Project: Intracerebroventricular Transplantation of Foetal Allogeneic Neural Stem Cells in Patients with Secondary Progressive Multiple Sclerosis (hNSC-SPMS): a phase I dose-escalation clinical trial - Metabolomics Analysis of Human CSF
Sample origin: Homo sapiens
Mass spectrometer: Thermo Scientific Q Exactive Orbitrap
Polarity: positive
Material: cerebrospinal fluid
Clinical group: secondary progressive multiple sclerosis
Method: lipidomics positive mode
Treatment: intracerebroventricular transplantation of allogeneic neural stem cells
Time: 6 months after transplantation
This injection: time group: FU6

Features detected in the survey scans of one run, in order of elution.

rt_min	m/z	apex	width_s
4.79	237.0642	4.5e4	5
4.79	279.1120	4.5e4	7
4.79	496.3406	4.5e4	5
4.79	179.0479	4.3e4	7
4.79	379.0753	4.0e4	5
4.79	217.0751	3.6e4	7
4.79	230.2480	3.3e4	107
4.79	524.3720	2.6e4	5
4.79	284.3314	2.2e4	7
4.79	368.4256	2.1e4	5
4.79	351.0015	1.4e4	33
4.81	220.0281	1.3e5	7
4.81	141.9836	1.3e5	7
4.81	181.0147	1.2e5	5
4.81	161.0146	1.1e5	7
4.81	155.9956	1.1e5	7
4.81	175.9855	9.8e4	7
4.81	197.0223	8.8e4	7
4.81	157.9748	8.1e4	7
4.81	140.9959	7.0e4	7
4.81	183.0102	6.4e4	7
4.81	160.0068	5.6e4	7
4.81	216.0533	5.0e4	7
4.81	182.0225	5.0e4	5
4.81	204.9940	4.9e4	7
4.81	175.0015	4.7e4	5
4.81	177.9810	4.0e4	5
4.81	157.9911	3.9e4	5
4.81	216.0281	3.4e4	5
4.81	261.1812	3.4e4	5
4.81	257.9330	2.7e4	7
4.83	247.1668	1.0e5	10
4.83	280.9545	4.2e4	5
4.83	146.1654	3.8e4	7
4.85	154.1202	3.9e4	8
4.85	140.1047	3.4e4	8
4.85	362.9578	2.8e4	7
4.85	233.1496	2.3e4	5
4.85	306.8522	1.3e4	5
4.85	434.1394	1.1e4	7
4.87	707.2106	1.3e4	5
4.92	313.0248	1.3e4	7
